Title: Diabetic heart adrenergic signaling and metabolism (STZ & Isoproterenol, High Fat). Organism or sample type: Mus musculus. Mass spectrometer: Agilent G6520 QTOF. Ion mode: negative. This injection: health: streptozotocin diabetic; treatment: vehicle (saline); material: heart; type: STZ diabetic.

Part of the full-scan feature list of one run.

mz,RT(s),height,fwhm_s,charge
244.990,637,1.3e3,12,-
144.958,637,9.5e2,6,-
168.999,637,9.4e2,16,-
236.015,637,9.3e2,12,-
269.962,637,8.9e2,21,-
847.467,637,8.2e2,11,-
293.021,638,4.2e3,8,-
150.991,638,2.8e3,16,-
859.496,638,2.0e3,21,1
168.956,638,1.8e3,16,-
222.001,638,1.7e3,15,-
130.044,638,1.5e3,10,-
166.943,638,1.1e3,15,-
170.955,638,9.7e2,6,-
346.831,638,8.8e2,31,-
274.917,638,8.2e2,12,-
87.003,639,4.2e3,15,-
208.949,639,1.6e3,17,-
874.490,639,1.3e3,14,1
280.965,639,1.0e3,11,-
898.585,639,9.9e2,16,1
313.038,639,8.2e2,8,-
172.013,640,1.5e3,13,-
144.962,640,1.0e3,15,-
203.023,640,9.1e2,11,-
397.060,640,8.4e2,7,-
848.568,641,9.0e2,17,-
181.040,642,3.7e3,12,-
215.044,642,8.6e2,12,-
103.034,643,3.4e3,10,-
270.962,643,1.7e3,16,-
182.912,643,1.0e3,15,-
217.040,644,1.4e3,9,-
279.056,645,2.4e3,5,-
248.960,645,9.9e2,35,-
287.045,646,4.6e3,7,-
845.510,646,2.4e3,8,-
137.028,646,1.9e3,8,-
383.099,647,3.3e3,19,1
174.008,647,2.5e3,8,-
405.134,648,1.4e3,13,-
765.508,648,1.1e3,16,-
134.039,648,1.1e3,24,-
268.073,648,9.1e2,21,-
99.001,648,8.5e2,10,-
302.045,648,9.9e2,17,-
182.915,648,8.5e2,8,-
150.014,649,2.7e3,9,-
204.960,649,9.2e2,14,-
878.560,650,1.6e3,11,1
144.021,650,1.3e3,12,-
821.440,650,1.0e3,40,-
830.481,650,9.9e2,48,-
160.053,651,2.4e3,10,-
144.024,651,1.3e3,9,-
126.009,651,1.2e3,5,-
327.219,651,1.1e3,58,-
410.803,651,8.6e2,17,-
280.223,652,1.6e3,90,-
74.019,652,9.3e2,9,-
198.951,652,9.1e2,27,-
440.155,652,9.1e2,5,-
890.520,652,8.4e2,28,-
216.075,653,1.5e3,13,-
821.451,653,1.1e3,11,-
846.479,654,1.7e3,45,-
180.997,654,1.0e3,35,-
974.583,655,2.7e3,15,-
315.111,655,2.0e3,12,-
300.092,656,3.8e3,10,-
548.158,656,3.6e3,9,-
298.030,656,3.5e3,11,-
225.081,656,2.4e3,12,-
262.056,656,2.0e3,11,-
334.008,656,2.0e3,12,-
300.027,656,1.7e3,9,-
558.344,656,1.6e3,14,1
172.070,656,1.4e3,10,-
459.181,656,1.4e3,8,1
373.112,656,1.3e3,13,-
1051.660,656,1.2e3,9,1
256.224,656,1.1e3,137,-
116.027,656,9.2e2,15,-
451.163,657,1.8e3,13,-
216.078,657,1.5e3,12,-
784.461,657,1.2e3,66,1
679.251,657,1.2e3,9,-
832.547,657,1.0e3,120,-
138.009,657,9.8e2,12,-
355.989,657,9.1e2,12,-
297.058,657,8.2e2,11,-
400.039,658,1.8e3,13,-
320.012,658,1.4e3,12,-
420.118,658,9.2e2,5,-
304.054,659,2.2e3,14,-
336.002,659,1.7e3,11,-
975.588,659,1.4e3,14,-
632.231,659,1.1e3,14,1
239.103,660,2.9e3,18,-
116.030,660,8.6e2,16,-
204.957,660,8.5e2,37,-
470.142,661,1.3e3,8,-
118.962,661,8.6e2,22,-
779.461,661,8.1e2,34,-
1112.953,661,8.1e2,28,-
331.084,662,1.0e3,9,-
217.108,663,2.2e3,13,-
872.525,663,9.2e2,32,-
405.141,664,1.3e3,15,-
769.468,664,1.0e3,81,-
197.796,664,8.2e2,6,-
176.974,665,1.5e3,59,-
413.070,666,1.2e3,10,-
211.068,666,8.6e2,4,-
791.523,666,8.3e2,41,-
405.137,667,1.4e3,6,-
185.984,668,3.2e3,9,-
207.966,668,1.7e3,11,-
111.012,668,1.4e3,11,-
187.983,668,1.1e3,8,-
258.837,669,1.1e3,15,-
765.496,669,1.1e3,65,-
255.969,669,9.6e2,10,-
818.554,670,2.7e3,135,-
286.877,670,9.0e2,9,-
240.873,670,8.7e2,11,-
806.452,670,8.5e2,20,-
443.113,672,1.1e3,7,-
847.476,672,1.0e3,26,-
845.509,672,9.3e2,10,-
890.513,672,8.4e2,46,1
750.498,672,8.2e2,56,-
405.140,673,1.3e3,72,-
136.885,673,8.9e2,19,-
774.504,674,1.7e3,72,-
635.185,674,1.1e3,49,-
860.500,674,9.1e2,41,-
470.088,674,8.4e2,28,-
468.089,675,9.9e2,13,-
822.443,675,9.6e2,26,1
810.469,675,9.1e2,7,-
286.882,676,1.1e3,12,-
773.502,677,2.9e3,77,-
231.051,678,2.1e3,22,-
468.085,678,1.2e3,17,-
469.083,679,3.8e3,30,-
307.094,679,1.7e3,13,-
865.546,679,1.0e3,86,-
248.959,679,9.2e2,29,-
805.452,679,9.1e2,28,-
833.510,680,1.1e3,15,-
793.550,680,8.2e2,65,-
749.496,681,2.7e3,64,-
844.527,681,1.7e3,78,1
421.209,681,1.4e3,57,-
233.043,681,1.4e3,10,-
149.037,681,9.5e2,14,-
451.073,683,1.7e3,41,-
821.447,683,9.2e2,33,-
178.049,684,1.1e3,24,-
131.075,685,4.6e3,26,-
219.092,685,1.0e3,5,-
195.075,686,2.0e3,24,-
146.039,686,2.0e3,11,-
820.540,686,1.2e3,59,-
176.035,686,9.5e2,28,-
829.472,686,9.5e2,6,-
174.096,688,1.5e3,29,-
195.800,690,1.2e3,34,-
846.489,691,1.2e3,27,-
180.922,691,9.7e2,8,-
847.471,692,9.4e2,10,-
628.521,693,1.4e3,43,-
129.048,693,1.1e3,14,-
519.091,693,1.0e3,49,-
229.999,694,1.2e3,10,-
442.115,694,8.2e2,17,-
247.032,695,1.5e3,31,-
197.797,695,1.4e3,49,-
230.138,695,9.9e2,20,-
203.058,696,1.2e3,12,-
136.883,696,1.2e3,46,-
829.483,696,8.4e2,16,-
187.062,698,3.4e3,11,-
199.794,698,8.1e2,37,-
845.531,699,8.4e2,11,-
211.052,699,8.4e2,22,-
204.076,700,2.7e3,19,1
199.063,702,9.0e2,10,-
105.013,703,9.8e2,9,-
872.528,703,8.3e2,56,-
154.937,704,1.5e3,48,-
208.973,707,2.0e3,12,-
189.077,707,1.2e3,22,-
283.044,708,1.1e3,14,-
188.970,710,2.9e3,13,-
188.926,710,1.4e3,11,-
262.863,710,1.2e3,11,-
820.543,710,1.0e3,61,1
150.009,710,9.1e2,14,-
